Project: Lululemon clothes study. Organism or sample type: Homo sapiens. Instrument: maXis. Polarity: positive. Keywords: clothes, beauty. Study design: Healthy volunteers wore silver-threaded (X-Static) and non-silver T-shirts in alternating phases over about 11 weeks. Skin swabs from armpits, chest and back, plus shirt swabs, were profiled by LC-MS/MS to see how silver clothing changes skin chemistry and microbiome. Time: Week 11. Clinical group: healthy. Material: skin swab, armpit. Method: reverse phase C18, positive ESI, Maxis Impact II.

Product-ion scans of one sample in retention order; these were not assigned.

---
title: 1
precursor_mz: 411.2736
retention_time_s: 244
ms2:
- [85.065, 385]
- [105.070, 397]
- [125.097, 349]
- [133.104, 397]
- [147.115, 361]
- [153.075, 469]
- [159.115, 409]
- [168.110, 433]
- [179.106, 361]
- [182.130, 397]
- [189.089, 397]
- [190.092, 421]
- [201.107, 361]
- [207.100, 409]
- [208.146, 373]
- [210.144, 421]
- [211.156, 445]
- [212.147, 385]
- [223.130, 397]
- [233.159, 349]
- [236.084, 397]
- [241.138, 373]
- [249.191, 421]
- [252.172, 397]
- [253.198, 818]
- [255.190, 457]
- [264.193, 349]
- [273.153, 445]
- [305.090, 385]
- [305.170, 397]
- [309.205, 373]
- [375.215, 385]
- [376.157, 361]
- [377.233, 770]
- [409.261, 999]
- [411.274, 686]

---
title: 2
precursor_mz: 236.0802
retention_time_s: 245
ms2:
- [92.997, 183]
- [95.051, 124]
- [101.053, 150]
- [105.034, 220]
- [109.066, 140]
- [109.099, 193]
- [128.032, 156]
- [131.089, 129]
- [133.085, 166]
- [139.060, 215]
- [145.017, 306]
- [147.077, 156]
- [149.096, 150]
- [150.067, 150]
- [152.052, 204]
- [155.071, 370]
- [157.073, 124]
- [159.071, 183]
- [161.057, 150]
- [163.030, 150]
- [163.082, 263]
- [167.004, 129]
- [167.040, 204]
- [172.060, 156]
- [181.037, 177]
- [183.053, 166]
- [185.013, 145]
- [192.089, 333]
- [203.056, 140]
- [214.063, 360]
- [214.089, 424]
- [217.103, 236]
- [229.073, 150]
- [230.082, 247]
- [234.057, 140]
- [236.081, 999]

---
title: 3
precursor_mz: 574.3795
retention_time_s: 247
ms2:
- [89.062, 243]
- [107.085, 287]
- [110.068, 295]
- [125.095, 243]
- [147.108, 261]
- [148.107, 287]
- [161.127, 287]
- [165.090, 278]
- [168.105, 348]
- [177.113, 304]
- [179.090, 243]
- [185.080, 261]
- [196.100, 243]
- [197.115, 295]
- [227.123, 295]
- [243.162, 330]
- [251.098, 243]
- [261.110, 339]
- [261.179, 295]
- [300.102, 295]
- [311.180, 252]
- [321.144, 252]
- [335.174, 304]
- [337.112, 712]
- [337.204, 261]
- [338.104, 313]
- [340.138, 365]
- [351.751, 287]
- [371.233, 252]
- [429.124, 382]
- [442.213, 269]
- [542.304, 313]
- [556.340, 330]
- [559.329, 269]
- [572.263, 252]
- [574.383, 999]

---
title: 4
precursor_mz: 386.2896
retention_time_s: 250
ms2:
- [85.029, 45]
- [107.084, 68]
- [118.053, 55]
- [123.043, 49]
- [123.120, 47]
- [131.023, 49]
- [141.131, 61]
- [149.074, 50]
- [152.078, 53]
- [153.061, 45]
- [153.090, 47]
- [157.091, 46]
- [161.079, 59]
- [179.071, 45]
- [183.107, 50]
- [189.113, 71]
- [189.163, 83]
- [200.123, 50]
- [205.083, 47]
- [207.172, 65]
- [208.183, 47]
- [227.128, 50]
- [230.149, 46]
- [246.187, 64]
- [261.224, 46]
- [263.049, 53]
- [267.164, 61]
- [309.197, 126]
- [312.126, 46]
- [319.198, 50]
- [325.103, 59]
- [367.246, 47]
- [369.182, 53]
- [371.202, 50]
- [384.277, 85]
- [386.291, 999]

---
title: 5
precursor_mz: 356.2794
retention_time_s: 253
ms2:
- [104.078, 125]
- [109.101, 166]
- [121.065, 101]
- [127.109, 113]
- [130.049, 105]
- [131.092, 105]
- [132.856, 125]
- [137.056, 117]
- [137.096, 101]
- [153.090, 101]
- [159.116, 142]
- [160.060, 125]
- [160.123, 101]
- [166.125, 259]
- [167.105, 113]
- [174.072, 105]
- [175.109, 105]
- [184.073, 162]
- [189.119, 105]
- [192.088, 117]
- [193.164, 138]
- [202.170, 105]
- [213.132, 113]
- [214.139, 121]
- [224.096, 142]
- [225.108, 166]
- [255.211, 113]
- [277.174, 162]
- [280.103, 113]
- [283.211, 105]
- [291.219, 158]
- [296.223, 113]
- [318.224, 121]
- [339.152, 146]
- [354.238, 125]
- [356.280, 999]

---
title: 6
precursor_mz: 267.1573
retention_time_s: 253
ms2:
- [95.085, 221]
- [97.063, 238]
- [109.074, 209]
- [127.073, 145]
- [138.063, 250]
- [139.111, 157]
- [153.044, 157]
- [159.114, 157]
- [167.069, 180]
- [167.192, 81]
- [177.089, 87]
- [180.066, 139]
- [191.104, 157]
- [193.155, 122]
- [196.125, 192]
- [207.142, 128]
- [209.104, 151]
- [209.153, 168]
- [211.142, 128]
- [227.135, 157]
- [231.135, 93]
- [249.102, 70]
- [249.138, 151]
- [249.183, 99]
- [251.133, 197]
- [251.159, 209]
- [251.209, 110]
- [267.156, 999]

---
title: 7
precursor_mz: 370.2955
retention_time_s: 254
ms2:
- [101.065, 159]
- [107.087, 135]
- [115.077, 171]
- [121.095, 131]
- [123.121, 127]
- [137.094, 219]
- [149.129, 151]
- [158.110, 127]
- [161.133, 231]
- [162.137, 139]
- [163.149, 127]
- [169.064, 131]
- [177.059, 127]
- [177.163, 219]
- [183.101, 127]
- [183.134, 211]
- [188.080, 139]
- [191.076, 127]
- [193.144, 139]
- [213.164, 191]
- [215.181, 422]
- [216.186, 135]
- [221.157, 127]
- [243.165, 127]
- [255.209, 613]
- [256.215, 255]
- [273.221, 414]
- [297.111, 139]
- [330.174, 147]
- [333.252, 143]
- [339.136, 131]
- [340.296, 131]
- [353.173, 518]
- [354.186, 179]
- [368.280, 139]
- [370.295, 999]

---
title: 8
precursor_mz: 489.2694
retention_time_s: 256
ms2:
- [109.101, 405]
- [117.837, 259]
- [155.112, 230]
- [163.112, 286]
- [175.095, 280]
- [189.112, 573]
- [189.133, 272]
- [191.106, 265]
- [209.117, 524]
- [213.020, 238]
- [227.127, 782]
- [229.132, 280]
- [245.133, 300]
- [246.138, 259]
- [255.121, 251]
- [265.144, 999]
- [269.149, 265]
- [283.152, 391]
- [283.190, 272]
- [285.125, 251]
- [293.166, 251]
- [301.164, 384]
- [341.185, 342]
- [409.215, 335]
- [427.260, 238]
- [453.246, 440]
- [454.255, 259]
- [459.156, 245]
- [469.235, 272]
- [471.253, 831]
- [472.277, 349]
- [473.185, 342]
- [473.278, 286]
- [487.164, 454]
- [487.262, 245]
- [487.404, 265]

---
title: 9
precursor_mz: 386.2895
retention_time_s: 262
ms2:
- [85.029, 66]
- [94.062, 66]
- [95.086, 93]
- [97.103, 91]
- [105.070, 73]
- [109.101, 103]
- [117.077, 103]
- [123.082, 71]
- [135.082, 86]
- [136.070, 83]
- [161.132, 68]
- [163.080, 76]
- [165.092, 106]
- [172.094, 71]
- [182.098, 114]
- [183.099, 68]
- [209.153, 93]
- [213.112, 76]
- [227.174, 78]
- [229.145, 86]
- [233.120, 73]
- [243.197, 98]
- [253.201, 83]
- [272.167, 73]
- [281.107, 78]
- [301.088, 68]
- [327.216, 73]
- [331.185, 81]
- [340.273, 88]
- [349.159, 76]
- [367.214, 101]
- [367.256, 96]
- [369.278, 88]
- [371.133, 68]
- [384.272, 86]
- [386.290, 999]

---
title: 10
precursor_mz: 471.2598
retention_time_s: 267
ms2:
- [102.091, 424]
- [135.082, 424]
- [142.098, 424]
- [146.040, 424]
- [158.098, 454]
- [167.101, 454]
- [172.089, 545]
- [181.129, 439]
- [182.087, 454]
- [187.095, 469]
- [209.109, 515]
- [213.111, 439]
- [219.121, 409]
- [227.132, 999]
- [229.096, 424]
- [239.102, 515]
- [245.136, 515]
- [246.112, 424]
- [265.146, 454]
- [270.124, 409]
- [276.159, 545]
- [283.154, 439]
- [283.185, 500]
- [285.088, 439]
- [287.144, 530]
- [293.173, 454]
- [316.206, 424]
- [325.256, 454]
- [335.713, 560]
- [351.172, 484]
- [351.246, 454]
- [359.158, 439]
- [398.280, 605]
- [417.262, 545]
- [435.269, 741]
- [437.287, 500]

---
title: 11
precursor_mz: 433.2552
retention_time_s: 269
ms2:
- [81.053, 288]
- [111.082, 371]
- [113.059, 299]
- [125.096, 412]
- [155.078, 288]
- [157.079, 330]
- [172.116, 288]
- [187.079, 350]
- [188.149, 330]
- [192.091, 371]
- [196.067, 288]
- [201.170, 309]
- [203.106, 350]
- [210.090, 360]
- [233.087, 453]
- [241.170, 299]
- [246.128, 299]
- [249.074, 288]
- [256.173, 288]
- [261.118, 299]
- [278.160, 299]
- [295.197, 309]
- [299.265, 330]
- [304.201, 340]
- [307.203, 330]
- [316.157, 309]
- [318.136, 412]
- [327.237, 360]
- [346.249, 319]
- [359.201, 299]
- [370.301, 433]
- [397.233, 669]
- [414.302, 958]
- [430.310, 309]
- [431.242, 598]
- [433.256, 999]

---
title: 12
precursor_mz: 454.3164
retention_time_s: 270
ms2:
- [75.037, 100]
- [95.045, 128]
- [97.065, 100]
- [99.081, 182]
- [100.088, 113]
- [109.063, 97]
- [109.105, 122]
- [127.112, 172]
- [131.087, 116]
- [133.099, 100]
- [145.050, 100]
- [161.115, 94]
- [171.100, 116]
- [180.120, 125]
- [182.117, 100]
- [187.144, 113]
- [203.177, 103]
- [207.132, 97]
- [217.115, 94]
- [223.140, 97]
- [233.199, 103]
- [241.043, 147]
- [251.155, 113]
- [260.105, 110]
- [291.175, 97]
- [295.233, 103]
- [297.194, 97]
- [327.146, 125]
- [330.204, 110]
- [376.215, 97]
- [423.180, 97]
- [435.267, 135]
- [437.285, 106]
- [439.240, 169]
- [452.280, 169]
- [454.317, 999]
